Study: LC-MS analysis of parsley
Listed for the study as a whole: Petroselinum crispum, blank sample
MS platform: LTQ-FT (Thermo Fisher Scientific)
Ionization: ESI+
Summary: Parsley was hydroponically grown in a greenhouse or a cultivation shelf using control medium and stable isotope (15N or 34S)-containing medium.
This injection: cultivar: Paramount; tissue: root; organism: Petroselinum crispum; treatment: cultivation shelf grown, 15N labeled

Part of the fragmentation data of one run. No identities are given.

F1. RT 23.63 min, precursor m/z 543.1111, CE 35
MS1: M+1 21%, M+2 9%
{"data": [[233.1274,5],[309.1830,11],[319.1997,5],[336.9770,100],[395.1592,2],[412.0649,10],[413.1848,64],[467.0427,2],[524.4424,2],[525.2329,11]]}

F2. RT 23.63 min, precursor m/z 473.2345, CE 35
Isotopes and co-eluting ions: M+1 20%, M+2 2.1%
{"data": [[134.0619,8],[265.0830,100],[266.1497,27],[295.0409,24],[340.7432,16],[356.4132,9],[357.2202,6],[428.1333,6],[455.2739,13],[456.0997,9]]}

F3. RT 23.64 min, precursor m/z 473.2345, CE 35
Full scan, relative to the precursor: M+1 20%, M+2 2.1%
{"data": [[265.2597,52],[266.0212,48],[267.0911,26],[289.0093,18],[295.0405,100],[313.1366,50],[342.0357,28],[342.9374,32],[435.5350,18],[457.4253,20]]}

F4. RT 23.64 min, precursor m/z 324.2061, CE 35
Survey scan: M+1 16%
{"data": [[212.1913,3],[268.1747,100]]}

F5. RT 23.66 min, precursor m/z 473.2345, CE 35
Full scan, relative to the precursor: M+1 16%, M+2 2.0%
{"data": [[133.1029,33],[175.1722,15],[258.3127,6],[259.1209,17],[265.3142,100],[295.0759,40],[340.9448,18],[389.8421,7],[454.4283,7],[455.2903,5]]}

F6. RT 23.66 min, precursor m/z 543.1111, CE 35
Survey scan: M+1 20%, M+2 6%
{"data": [[233.1172,8],[309.0294,14],[319.0951,5],[336.2464,11],[337.0819,100],[395.2537,2],[412.2527,14],[413.1602,72],[524.2341,2],[525.2958,13]]}

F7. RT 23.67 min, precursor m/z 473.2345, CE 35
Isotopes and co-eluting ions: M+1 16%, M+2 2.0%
{"data": [[265.1289,100],[266.0138,33],[294.1151,13],[295.2481,26],[324.3444,15],[341.3175,17],[343.1557,27],[344.2115,12],[455.0371,26],[455.7546,39]]}

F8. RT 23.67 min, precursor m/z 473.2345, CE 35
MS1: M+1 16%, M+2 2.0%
{"data": [[134.0954,39],[259.0049,40],[260.1744,26],[265.1624,43],[266.1361,80],[294.9617,100],[313.0315,65],[324.8384,34],[342.2031,32],[457.3086,37]]}

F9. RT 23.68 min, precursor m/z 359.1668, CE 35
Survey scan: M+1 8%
{"data": [[114.9253,10],[178.8909,12],[208.9213,14],[258.8086,34],[294.2442,26],[294.9845,95],[296.1786,17],[340.0666,28],[340.6932,100],[341.6989,21]]}

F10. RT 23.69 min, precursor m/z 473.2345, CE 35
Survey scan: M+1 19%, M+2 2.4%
{"data": [[133.0555,33],[175.1296,14],[259.1425,10],[265.1240,100],[295.0123,21],[340.6920,22],[414.2617,2],[427.3371,7],[447.4035,3],[455.3382,3]]}

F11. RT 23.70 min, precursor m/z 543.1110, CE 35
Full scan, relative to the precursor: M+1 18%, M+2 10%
{"data": [[232.9917,7],[309.0287,14],[319.1545,5],[336.9856,100],[338.0872,1],[395.1276,1],[412.2695,11],[413.1621,65],[524.2220,1],[525.2963,13]]}

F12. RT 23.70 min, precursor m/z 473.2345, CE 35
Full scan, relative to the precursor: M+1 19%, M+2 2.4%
{"data": [[133.8317,31],[175.2286,16],[240.8023,14],[258.7628,20],[265.1441,100],[266.1979,18],[295.1339,21],[317.1566,12],[340.8059,23],[428.2917,13]]}

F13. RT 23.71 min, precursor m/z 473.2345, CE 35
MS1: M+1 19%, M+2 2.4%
{"data": [[135.0936,44],[259.7596,56],[265.1860,79],[266.1952,87],[291.2500,40],[295.1272,100],[296.0831,81],[342.9956,40],[431.2176,45],[457.0734,88]]}

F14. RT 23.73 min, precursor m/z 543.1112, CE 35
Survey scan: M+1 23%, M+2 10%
{"data": [[233.1738,7],[309.2041,11],[319.1976,5],[336.2281,13],[337.0999,100],[412.1024,10],[413.1184,71],[425.1931,3],[524.4036,2],[525.3856,13]]}

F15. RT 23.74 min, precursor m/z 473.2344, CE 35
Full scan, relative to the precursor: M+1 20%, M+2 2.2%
{"data": [[134.0264,22],[258.8237,12],[265.1223,100],[265.8369,41],[332.1078,14],[340.7394,11],[428.2277,65],[429.2000,11],[437.7780,12],[455.8225,39]]}

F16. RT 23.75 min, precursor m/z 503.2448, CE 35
{"data": [[208.9180,51],[232.8970,29],[239.2669,100],[257.1949,73],[327.9210,29],[341.2318,48],[373.2894,75],[384.8316,43],[387.3416,32],[485.3800,74]]}

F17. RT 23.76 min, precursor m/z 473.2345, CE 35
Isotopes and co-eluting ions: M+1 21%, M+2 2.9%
{"data": [[133.0016,11],[175.0224,19],[257.1988,7],[258.7164,14],[265.0891,100],[295.1646,13],[340.9087,12],[427.2051,23],[455.1176,14],[455.8255,7]]}

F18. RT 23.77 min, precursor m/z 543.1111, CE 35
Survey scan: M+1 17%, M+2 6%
{"data": [[233.0217,6],[309.1012,11],[319.2028,5],[336.2843,14],[337.0611,100],[395.1619,2],[412.3055,14],[413.1376,70],[425.0657,7],[525.3235,10]]}

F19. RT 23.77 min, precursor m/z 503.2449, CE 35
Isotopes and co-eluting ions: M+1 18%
{"data": [[257.1938,19],[308.8649,22],[318.1898,30],[324.9325,100],[327.2601,20],[385.1216,39],[399.7151,38],[463.1733,40],[484.7187,66],[485.5515,22]]}

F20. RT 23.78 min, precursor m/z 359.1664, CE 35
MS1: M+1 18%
{"data": [[115.1217,9],[151.1218,6],[209.0536,7],[229.0296,5],[258.2269,9],[258.9527,29],[259.9691,6],[294.9385,100],[295.9730,11],[312.8219,13]]}

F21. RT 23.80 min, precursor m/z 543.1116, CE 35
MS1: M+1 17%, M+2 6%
{"data": [[233.0088,7],[309.0805,12],[319.2048,5],[336.0734,9],[337.0959,100],[412.3169,15],[413.2115,70],[425.1627,10],[524.3875,2],[525.2623,13]]}

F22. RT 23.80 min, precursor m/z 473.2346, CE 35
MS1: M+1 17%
{"data": [[133.0069,18],[175.0502,19],[265.2476,100],[294.8215,21],[301.7450,14],[339.0760,14],[341.0656,13],[369.0368,22],[427.1125,46],[454.9870,16]]}

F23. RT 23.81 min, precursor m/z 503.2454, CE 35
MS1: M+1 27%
{"data": [[163.0829,59],[239.0748,51],[325.2341,100],[341.0754,68],[385.1544,84],[441.5262,49],[457.4423,58],[479.5118,45],[485.3150,72],[486.4871,45]]}

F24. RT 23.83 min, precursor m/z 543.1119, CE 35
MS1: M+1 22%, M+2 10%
{"data": [[233.0047,7],[309.0715,11],[319.1193,7],[336.2419,12],[337.0987,100],[412.3367,15],[413.0980,66],[424.4690,3],[425.1753,13],[525.3336,10]]}

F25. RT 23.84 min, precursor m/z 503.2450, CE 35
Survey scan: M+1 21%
{"data": [[162.9871,62],[183.1158,64],[208.9695,43],[325.2833,43],[353.3523,45],[355.3877,69],[385.2130,92],[438.2524,49],[457.0114,100],[459.2372,63]]}

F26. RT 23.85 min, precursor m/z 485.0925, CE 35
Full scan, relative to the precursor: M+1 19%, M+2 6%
{"data": [[201.0578,1],[233.1354,1],[337.1531,4],[354.3081,12],[355.1540,100],[466.3731,1],[467.2343,8]]}

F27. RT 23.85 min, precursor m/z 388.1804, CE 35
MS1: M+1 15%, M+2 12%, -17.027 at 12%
{"data": [[144.9050,13],[162.9661,30],[208.2605,8],[208.9487,94],[307.0402,3],[324.9368,100],[347.1947,3],[368.4398,3],[369.9077,12],[370.8102,29]]}

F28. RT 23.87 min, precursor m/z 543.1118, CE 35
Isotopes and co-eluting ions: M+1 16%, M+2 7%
{"data": [[233.1243,7],[309.1835,12],[319.1707,5],[336.2101,14],[337.0839,100],[412.2513,14],[413.1525,68],[425.2106,16],[524.4285,3],[525.2955,10]]}

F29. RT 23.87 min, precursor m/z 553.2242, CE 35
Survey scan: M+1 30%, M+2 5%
{"data": [[165.0450,16],[181.8597,2],[183.0686,100],[349.2193,1],[509.5708,1],[535.3605,1]]}

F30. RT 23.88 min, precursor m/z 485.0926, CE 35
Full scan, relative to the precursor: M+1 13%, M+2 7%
{"data": [[201.0945,1],[233.1119,1],[337.0923,4],[354.3310,11],[355.1544,100],[467.1844,8]]}

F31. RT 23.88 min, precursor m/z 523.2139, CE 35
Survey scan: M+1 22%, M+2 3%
{"data": [[165.0123,19],[183.0179,100],[315.2092,3],[361.2040,10],[391.3968,1],[407.4232,2],[425.1691,7],[475.2061,2],[477.1662,2],[505.1324,4]]}

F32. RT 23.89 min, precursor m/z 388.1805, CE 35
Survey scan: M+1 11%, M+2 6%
{"data": [[127.0025,13],[145.0422,11],[162.9023,35],[208.9029,95],[268.0670,5],[325.1149,100],[343.7667,5],[370.0609,39],[370.8803,36],[378.2313,5]]}

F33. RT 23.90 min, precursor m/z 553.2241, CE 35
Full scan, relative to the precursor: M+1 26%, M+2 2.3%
{"data": [[165.0069,19],[183.0245,100],[383.2791,1],[515.0806,1],[535.2301,2]]}

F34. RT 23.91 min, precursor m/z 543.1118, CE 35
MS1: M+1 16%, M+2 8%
{"data": [[233.1254,7],[309.1098,12],[319.0542,6],[336.1036,10],[337.0811,100],[412.2849,13],[413.1262,63],[425.1019,11],[524.2709,2],[525.2982,11]]}

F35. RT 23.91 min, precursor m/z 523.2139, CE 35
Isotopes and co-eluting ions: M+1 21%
{"data": [[165.0243,15],[183.0830,100],[231.1103,2],[315.1471,6],[360.1733,2],[361.1409,9],[391.3406,3],[419.2627,2],[425.3022,3],[505.3226,5]]}

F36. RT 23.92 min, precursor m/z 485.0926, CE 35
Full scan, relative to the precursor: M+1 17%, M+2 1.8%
{"data": [[201.0613,2],[233.0004,2],[337.0293,5],[354.3615,15],[355.1037,100],[467.3192,8]]}

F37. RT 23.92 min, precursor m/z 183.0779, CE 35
{"data": [[137.0248,24],[142.0059,3],[164.9538,100]]}

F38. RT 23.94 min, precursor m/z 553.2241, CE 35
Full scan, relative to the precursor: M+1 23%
{"data": [[164.9972,19],[183.0134,100],[391.1519,2]]}

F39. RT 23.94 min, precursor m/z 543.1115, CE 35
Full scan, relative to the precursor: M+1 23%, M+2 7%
{"data": [[233.0652,8],[309.0560,13],[319.1948,7],[336.3810,19],[337.1030,100],[412.3063,15],[413.1469,72],[425.0822,11],[524.4079,2],[525.3554,11]]}

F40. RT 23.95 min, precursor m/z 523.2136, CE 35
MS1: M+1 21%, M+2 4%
{"data": [[165.1240,21],[183.0177,100],[315.1146,4],[361.1475,3],[391.1633,6],[393.1381,3],[425.1171,1],[475.3212,3],[505.1666,3]]}

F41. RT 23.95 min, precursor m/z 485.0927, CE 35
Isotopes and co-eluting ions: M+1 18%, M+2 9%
{"data": [[233.1349,2],[337.2009,4],[354.2880,11],[355.1522,100],[467.2864,7]]}

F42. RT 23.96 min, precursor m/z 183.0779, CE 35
{"data": [[137.0119,25],[141.9342,2],[165.0030,100]]}

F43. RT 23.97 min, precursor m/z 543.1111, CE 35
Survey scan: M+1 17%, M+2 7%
{"data": [[233.1253,6],[309.1282,12],[319.0651,5],[336.2006,11],[337.0839,100],[412.2988,16],[413.1238,64],[425.1948,7],[524.2542,3],[525.2785,10]]}

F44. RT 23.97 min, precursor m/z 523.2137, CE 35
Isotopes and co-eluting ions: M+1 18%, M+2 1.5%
{"data": [[165.0980,17],[183.0367,100],[315.1501,5],[333.2329,1],[361.1993,5],[375.2412,1],[391.1939,7],[419.4544,1],[505.1942,5]]}

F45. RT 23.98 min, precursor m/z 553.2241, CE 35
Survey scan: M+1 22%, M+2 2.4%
{"data": [[165.0535,13],[183.0227,100],[349.1337,1],[434.9731,2],[503.8867,1],[531.8148,1],[535.3906,1]]}

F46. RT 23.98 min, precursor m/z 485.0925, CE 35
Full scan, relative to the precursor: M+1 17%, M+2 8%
{"data": [[201.0679,1],[233.0978,1],[337.1499,4],[354.2820,11],[355.1684,100],[466.4094,1],[467.3015,7]]}

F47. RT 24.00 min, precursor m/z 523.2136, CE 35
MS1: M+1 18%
{"data": [[165.0771,17],[183.0901,100],[315.2921,3],[333.3066,1],[361.2505,4],[373.1618,2],[391.1790,8],[393.3176,2],[425.1682,1],[505.2446,3]]}

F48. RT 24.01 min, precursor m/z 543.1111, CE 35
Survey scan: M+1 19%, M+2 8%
{"data": [[233.1200,8],[309.1082,11],[319.0969,6],[336.3443,18],[337.0969,100],[412.2554,15],[413.1495,70],[425.2334,3],[524.6215,4],[525.2597,10]]}

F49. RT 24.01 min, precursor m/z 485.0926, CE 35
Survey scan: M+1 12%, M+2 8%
{"data": [[201.1031,1],[337.0505,4],[355.0580,100],[467.2553,6]]}

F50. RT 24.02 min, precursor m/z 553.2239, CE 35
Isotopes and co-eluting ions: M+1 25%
{"data": [[165.0665,14],[183.0706,100],[209.0409,1],[331.7086,1],[349.2628,1],[371.1082,1],[437.0931,2],[508.0008,2],[535.4464,2]]}

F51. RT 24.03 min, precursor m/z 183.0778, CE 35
{"data": [[137.0933,24],[141.9206,1],[164.9835,100]]}

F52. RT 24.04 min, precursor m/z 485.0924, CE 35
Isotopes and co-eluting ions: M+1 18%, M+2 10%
{"data": [[201.0165,1],[233.0772,1],[337.2274,3],[354.3043,14],[355.1205,100],[466.2476,1],[467.2579,6]]}

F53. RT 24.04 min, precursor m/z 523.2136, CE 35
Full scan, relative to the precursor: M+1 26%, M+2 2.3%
{"data": [[147.0340,2],[165.0923,16],[183.1269,100],[315.1274,3],[361.2618,2],[373.2198,1],[391.2653,12],[393.1768,2],[477.1497,2],[505.1108,5]]}

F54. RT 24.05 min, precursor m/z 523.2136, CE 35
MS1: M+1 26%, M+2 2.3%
{"data": [[165.0640,15],[183.1147,100],[184.0893,6],[344.8624,1],[363.0348,3],[407.1398,1],[507.3021,2]]}

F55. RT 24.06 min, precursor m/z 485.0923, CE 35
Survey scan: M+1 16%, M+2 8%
{"data": [[233.0616,1],[337.0810,5],[354.1409,10],[355.1554,100],[467.2798,7]]}

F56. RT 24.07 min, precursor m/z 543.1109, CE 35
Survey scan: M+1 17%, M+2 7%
{"data": [[233.1470,8],[309.0733,13],[319.1379,5],[336.1010,9],[337.1034,100],[412.3206,13],[413.1460,63],[425.1871,2],[524.3006,3],[525.2755,11]]}

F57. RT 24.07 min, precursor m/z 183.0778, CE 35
{"data": [[137.0432,27],[141.9964,2],[164.9765,100]]}

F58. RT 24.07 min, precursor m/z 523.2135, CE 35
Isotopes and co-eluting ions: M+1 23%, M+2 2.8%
{"data": [[165.0591,15],[183.1061,100],[229.1345,2],[315.1737,3],[333.3000,2],[361.1983,4],[391.2997,9],[505.1353,4]]}

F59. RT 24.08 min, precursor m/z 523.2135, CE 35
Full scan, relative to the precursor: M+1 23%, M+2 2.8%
{"data": [[165.0941,14],[183.0501,100],[184.0935,6],[185.0320,1],[344.9843,2],[363.1991,2],[391.2858,1],[407.1412,2]]}

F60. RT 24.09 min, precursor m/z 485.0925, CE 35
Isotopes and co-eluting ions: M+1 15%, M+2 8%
{"data": [[201.0826,1],[233.1181,1],[337.2287,4],[354.2929,14],[355.1476,100],[467.2272,7]]}
